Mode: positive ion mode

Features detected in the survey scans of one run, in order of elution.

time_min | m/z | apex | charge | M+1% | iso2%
16.29 | 145.958 | 2.7e1 | - | - | -
16.30 | 570.572 | 6.4e1 | - | - | -
16.30 | 684.627 | 5.5e1 | - | - | -
16.30 | 546.486 | 5.1e1 | - | - | -
16.30 | 430.906 | 3.8e1 | - | - | -
16.30 | 557.464 | 3.4e1 | - | - | -
16.31 | 540.541 | 9.3e1 | 1 | 46 | -
16.31 | 567.555 | 7.7e1 | - | - | -
16.31 | 677.653 | 6.5e1 | - | - | -
16.31 | 573.499 | 4.5e1 | - | - | -
16.31 | 558.495 | 4.2e1 | - | - | -
16.31 | 699.619 | 3.7e1 | - | - | -
16.31 | 499.485 | 2.8e1 | - | - | -
16.32 | 520.477 | 6.3e1 | - | - | -
16.32 | 496.476 | 5.4e1 | - | - | -
16.32 | 686.479 | 1.7e1 | - | - | -
16.32 | 503.390 | 1.6e1 | - | - | -
16.33 | 617.566 | 7.0e1 | - | - | -
16.33 | 631.591 | 6.5e1 | - | - | -
16.33 | 139.989 | 5.9e1 | - | - | -
16.33 | 701.621 | 4.1e1 | - | - | -
16.33 | 509.479 | 3.3e1 | - | - | -
16.33 | 112.515 | 1.9e1 | - | - | -
16.33 | 102.085 | 1.7e1 | - | - | -
16.34 | 526.526 | 8.5e1 | - | - | -
16.34 | 587.518 | 5.3e1 | - | - | -
16.34 | 182.959 | 1.9e1 | - | - | -
16.34 | 522.495 | 8.2e1 | - | - | -
16.34 | 577.541 | 6.9e1 | - | - | -
16.34 | 575.505 | 6.6e1 | - | - | -
16.34 | 689.657 | 5.8e1 | - | - | -
16.34 | 643.571 | 5.0e1 | - | - | -
16.34 | 530.475 | 3.5e1 | - | - | -
16.35 | 549.518 | 5.6e1 | - | - | -
16.35 | 561.503 | 5.4e1 | - | - | -
16.36 | 595.588 | 8.0e1 | - | - | -
16.36 | 635.615 | 7.8e1 | - | - | -
16.36 | 535.489 | 5.2e1 | - | - | -
16.36 | 494.461 | 4.3e1 | - | - | -
16.36 | 443.318 | 2.8e1 | - | - | -
